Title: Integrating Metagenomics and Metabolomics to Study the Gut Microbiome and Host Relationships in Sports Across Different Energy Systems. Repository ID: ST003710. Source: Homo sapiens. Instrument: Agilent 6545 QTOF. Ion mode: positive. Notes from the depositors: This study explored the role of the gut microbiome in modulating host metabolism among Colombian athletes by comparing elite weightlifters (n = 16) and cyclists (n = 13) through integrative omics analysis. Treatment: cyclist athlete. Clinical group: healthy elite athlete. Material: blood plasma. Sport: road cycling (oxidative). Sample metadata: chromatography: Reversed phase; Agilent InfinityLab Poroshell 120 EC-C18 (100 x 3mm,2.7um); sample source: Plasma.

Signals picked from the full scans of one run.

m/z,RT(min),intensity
67.998,0.53,2.6e4
86.993,0.53,1.9e4
68.983,0.54,3.5e4
604.791,0.54,3.0e4
702.793,0.54,1.3e4
112.923,0.54,1.2e4
71.952,0.54,1.1e4
90.976,0.56,2.0e4
191.077,0.56,1.2e4
96.922,0.58,2.4e4
98.919,0.58,1.0e4
80.948,0.58,9.0e3
112.896,0.59,9.1e4
114.893,0.59,4.5e4
403.008,0.59,3.4e4
140.068,0.59,1.4e4
191.040,0.59,1.1e4
104.107,0.61,4.7e4
381.026,0.61,4.4e4
396.999,0.61,3.5e4
418.982,0.61,3.1e4
412.973,0.61,1.3e4
390.991,0.61,1.1e4
203.053,0.61,9.4e3
337.062,0.63,2.0e5
162.113,0.63,1.7e5
118.086,0.63,1.6e5
353.036,0.63,8.7e4
359.044,0.63,8.2e4
375.018,0.63,4.3e4
651.134,0.63,4.0e4
103.039,0.63,2.1e4
667.108,0.63,2.0e4
102.091,0.63,1.8e4
369.010,0.63,9.7e3
315.081,0.64,9.6e5
204.124,0.64,1.5e5
629.153,0.64,7.0e4
331.053,0.64,6.6e4
144.102,0.64,2.6e4
645.126,0.64,2.1e4
182.043,0.64,2.0e4
229.155,0.64,1.7e4
257.075,0.64,1.6e4
169.036,0.64,1.5e4
943.225,0.64,1.4e4
145.050,0.64,1.2e4
85.029,0.64,9.9e3
136.076,0.66,9.2e3
974.153,0.66,8.5e3
160.061,0.68,1.2e6
132.066,0.68,7.6e5
293.099,0.68,6.4e5
114.055,0.68,3.1e5
247.093,0.68,1.1e5
86.060,0.68,6.1e4
102.055,0.68,3.8e4
952.172,0.68,2.0e4
623.136,0.68,1.9e4
74.060,0.68,1.9e4
101.047,0.68,1.8e4
56.050,0.68,1.6e4
660.082,0.68,1.1e4
968.144,0.68,8.8e3
676.052,0.68,8.5e3
930.191,0.69,5.5e4
638.100,0.71,3.0e4
317.056,0.73,1.2e4
204.123,0.79,1.4e5
169.036,0.79,1.2e5
346.010,0.79,2.5e4
141.041,0.79,2.2e4
137.046,0.79,2.0e4
144.102,0.79,2.0e4
302.020,0.79,1.9e4
126.030,0.79,1.8e4
85.029,0.79,1.2e4
145.049,0.79,1.2e4
347.017,0.81,1.0e4
136.076,0.82,1.3e5
123.044,0.82,9.2e4
119.049,0.82,6.4e4
165.055,0.82,2.0e4
95.049,0.82,1.8e4
77.039,0.82,1.6e4
147.044,0.82,1.6e4
121.065,0.82,1.3e4
118.065,0.82,1.2e4
107.049,0.82,8.5e3
136.039,0.89,9.2e3
153.066,0.91,1.5e4
229.155,0.96,2.9e4
218.139,0.99,2.4e4
100.076,1.35,1.1e4
118.065,1.37,1.1e4
120.081,1.39,6.2e5
103.054,1.39,2.5e5
77.039,1.39,5.8e4
107.049,1.39,2.2e4
166.087,1.39,1.4e4
119.073,1.39,1.1e4
95.049,1.39,1.0e4
105.045,1.39,8.5e3
181.072,1.70,1.1e4
232.154,1.85,1.2e4
923.013,1.98,2.1e4
126.092,2.00,1.9e4
922.010,2.11,1.1e5
181.072,2.36,1.6e4
124.050,2.36,1.5e4
72.937,2.38,2.4e4
188.071,2.46,5.4e5
146.060,2.46,2.9e5
118.065,2.46,2.2e5
144.081,2.46,2.0e5
132.081,2.46,8.7e4
143.073,2.46,8.5e4
159.092,2.46,6.9e4
205.097,2.46,6.3e4
170.060,2.46,6.0e4
117.057,2.46,5.3e4
115.054,2.46,5.2e4
142.065,2.46,4.8e4
130.065,2.46,4.4e4
117.070,2.46,2.5e4
160.075,2.46,1.4e4
78.997,2.90,1.2e4
188.071,2.95,1.5e5
146.060,2.95,4.9e4
118.065,2.95,3.3e4
144.081,2.95,2.6e4
247.144,2.95,1.5e4
143.073,2.95,1.2e4
170.060,2.95,8.6e3
195.088,3.17,3.1e4
138.066,3.17,2.0e4
99.948,3.18,1.3e4
105.033,3.23,2.3e4
77.039,3.23,2.0e4
246.170,3.23,9.7e3
585.375,3.25,1.2e4
130.050,3.33,1.9e4
121.051,3.81,1.6e4
319.165,4.06,1.2e4
222.032,4.26,1.1e4
453.344,4.49,9.5e3
109.101,4.51,9.4e3
304.212,4.59,2.0e4
304.213,4.72,1.0e4
130.065,5.28,2.5e4
98.984,5.33,2.9e4
286.202,5.45,1.7e4
585.271,5.53,1.4e5
286.202,5.58,1.2e4
130.065,6.20,3.6e4
310.202,6.29,1.0e4
363.217,6.30,6.6e4
288.217,6.34,5.8e4
332.243,6.35,2.4e4
361.201,6.37,9.1e3
151.075,6.52,4.2e4
165.091,6.53,2.0e4
302.233,6.65,9.1e3
414.337,6.82,1.0e4
271.206,7.00,1.1e4
314.233,7.24,5.3e4
314.233,7.49,5.2e4
181.086,7.53,1.9e4
585.272,7.59,3.1e5
412.286,7.67,9.7e3
466.317,7.67,9.0e3
328.249,7.79,2.2e4
316.249,7.86,1.4e5
158.154,8.02,3.8e4
102.091,8.02,1.0e4
340.249,8.10,9.2e3
512.335,8.23,1.6e4
240.233,8.53,3.1e4
342.265,8.53,2.5e4
343.296,8.53,2.1e4
985.947,8.56,1.7e4
985.833,8.56,8.6e3
1093.182,8.58,1.7e4
986.060,8.58,1.7e4
1093.308,8.58,1.7e4
1093.055,8.60,1.1e4
583.256,8.60,9.2e3
288.290,8.61,6.1e4
979.501,8.61,2.9e4
1092.929,8.61,8.8e3
979.724,8.63,6.7e4
979.612,8.63,4.8e4
980.058,8.63,4.8e4
881.954,8.63,1.5e4
980.391,8.63,1.5e4
882.052,8.63,1.3e4
881.852,8.63,1.3e4
882.155,8.63,1.3e4
979.389,8.63,1.2e4
1085.803,8.65,2.5e4
965.384,8.65,1.9e4
1085.679,8.65,1.2e4
881.753,8.65,1.1e4
1086.180,8.66,6.7e4
1086.306,8.66,6.2e4
1086.056,8.66,5.8e4
1085.929,8.66,4.7e4
1086.556,8.66,3.6e4
965.606,8.66,2.6e4
1086.682,8.66,2.2e4
965.496,8.66,2.1e4
965.828,8.66,1.8e4
965.940,8.66,1.4e4
1086.235,8.66,1.1e4
1086.363,8.66,1.0e4
1086.118,8.66,1.0e4
965.272,8.66,8.9e3
288.290,8.70,1.4e5
342.265,8.73,2.0e4
1087.688,8.78,2.0e4
1087.437,8.80,4.4e4
1087.312,8.80,3.8e4
1087.187,8.80,3.5e4
1087.061,8.80,3.0e4
1086.935,8.80,2.0e4
149.024,8.81,7.9e4
121.029,8.81,1.2e4
1087.813,8.81,1.2e4
1071.054,8.81,1.0e4
1087.936,8.81,9.2e3
1071.305,8.83,1.5e4
1071.179,8.85,1.3e4
414.301,8.88,4.7e4
432.311,8.88,2.1e4
342.264,8.88,1.8e4
472.304,8.88,1.4e4
288.291,8.93,7.2e5
106.086,8.93,1.7e4
289.327,8.93,1.2e4
209.060,9.08,8.9e3
368.280,9.13,3.9e4
228.269,9.14,1.4e4
356.280,9.16,1.4e4
288.291,9.18,6.5e5
230.248,9.18,4.5e4
270.280,9.18,1.1e4
344.280,9.22,7.0e4
209.117,9.22,5.2e4
262.253,9.22,9.9e3
332.317,9.26,1.0e4
98.984,9.29,5.3e4
368.280,9.37,1.1e4
1087.255,9.42,2.0e4
1087.129,9.42,1.8e4
1087.067,9.42,1.7e4
1087.380,9.42,1.6e4
1087.003,9.42,1.2e4
1023.358,9.42,1.2e4
1023.418,9.42,1.1e4
1023.477,9.42,1.1e4
1087.565,9.42,8.9e3
1023.531,9.42,8.6e3
1087.191,9.44,2.1e4
1087.317,9.44,2.1e4
1079.061,9.44,1.1e4
1023.240,9.44,1.1e4
1079.314,9.44,1.1e4
1079.251,9.46,1.4e4
1079.376,9.46,1.3e4
1079.189,9.47,1.2e4
1079.125,9.47,1.1e4
1079.001,9.47,8.7e3
358.296,9.64,2.2e4
370.296,9.82,4.2e4
268.264,9.93,1.1e4
371.327,9.93,1.0e4
281.139,9.95,4.5e4
468.309,9.95,4.4e4
846.444,9.95,1.3e4
184.074,9.95,1.2e4
415.213,9.97,4.4e5
119.086,9.97,2.3e5
437.194,9.97,7.7e4
135.081,9.97,7.0e4
453.168,9.97,5.4e4
107.086,9.97,2.9e4
432.239,9.97,2.0e4
104.062,9.97,9.7e3
251.128,10.00,2.7e4
205.123,10.00,9.7e3
316.322,10.03,8.5e4
288.254,10.07,1.4e4
264.269,10.10,2.6e4
380.256,10.10,1.5e4
270.316,10.13,6.0e4
370.296,10.17,1.1e4
468.310,10.22,4.6e5
490.291,10.22,2.5e4
104.107,10.22,1.8e4
184.073,10.22,1.5e4
316.322,10.25,4.4e5
542.325,10.26,1.9e4
494.325,10.40,5.9e4
518.325,10.40,5.4e4
184.074,10.40,1.1e4
542.325,10.45,1.2e5
316.322,10.46,3.0e5
149.060,10.48,1.9e4
337.105,10.48,1.2e4
105.034,10.48,1.1e4
512.336,10.50,2.6e4
372.312,10.51,3.0e4
518.325,10.53,5.1e4
258.280,10.53,9.2e3
212.237,10.58,8.9e3
304.300,10.59,1.1e5
494.326,10.64,4.7e5
516.307,10.64,2.7e4
104.107,10.64,1.6e4
184.073,10.64,1.4e4
482.325,10.66,2.6e4
223.064,10.68,1.2e4
281.052,10.68,1.0e4
478.293,10.83,2.7e4
337.274,10.84,2.0e4
398.327,10.86,2.1e4
502.294,10.89,1.5e4
361.274,10.89,1.0e4
520.343,10.91,1.1e6
184.074,10.91,1.5e5
542.323,10.91,8.3e4
1039.675,10.91,3.8e4
558.296,10.91,2.5e4
125.000,10.91,1.5e4
619.259,10.91,1.1e4
562.310,10.91,8.7e3
482.325,10.92,2.4e5
504.307,10.92,1.9e4
104.107,10.92,1.5e4
568.340,10.94,4.6e4
544.341,10.96,2.3e5
566.323,10.96,1.7e4
223.133,10.97,1.9e4
494.325,11.02,9.8e3
478.294,11.07,2.2e5
526.294,11.07,6.8e4
337.274,11.07,2.6e4
500.275,11.07,9.2e3
502.293,11.11,1.1e5
361.274,11.11,8.9e3
568.341,11.12,2.0e5
542.322,11.12,1.0e5
502.329,11.12,2.6e4
558.296,11.12,2.3e4
1092.586,11.12,2.1e4
1050.657,11.12,1.9e4
791.986,11.12,1.5e4
1021.627,11.12,1.2e4
281.296,11.12,1.2e4
521.346,11.14,1.3e6
1039.677,11.14,1.1e6
520.461,11.14,2.7e5
184.073,11.14,9.4e4
104.107,11.14,7.7e4
1087.672,11.14,7.0e4
1061.656,11.14,5.0e4
1066.129,11.14,2.1e4
806.964,11.14,1.5e4
619.258,11.14,1.4e4
547.299,11.14,1.3e4
546.796,11.14,1.1e4
1077.629,11.14,9.2e3
806.463,11.14,9.0e3
125.000,11.14,8.9e3
1063.674,11.16,3.4e5
1085.656,11.16,2.1e4
1063.158,11.16,1.3e4
562.309,11.16,9.1e3
544.342,11.17,1.0e6
566.322,11.17,3.8e4
582.296,11.17,1.1e4
559.299,11.17,1.1e4
424.343,11.25,2.1e5
448.343,11.25,2.3e4
570.356,11.29,1.2e4
298.348,11.32,1.7e5
313.274,11.32,8.7e3
454.293,11.32,8.5e3
508.341,11.34,3.6e4
496.343,11.37,1.4e6
520.340,11.37,1.2e5
497.345,11.39,8.7e5
184.073,11.39,4.4e5
991.675,11.39,4.2e5
518.323,11.39,1.1e5
1013.656,11.39,5.2e4
125.000,11.39,4.0e4
534.296,11.39,3.1e4
1003.659,11.39,2.8e4
1002.656,11.39,2.1e4
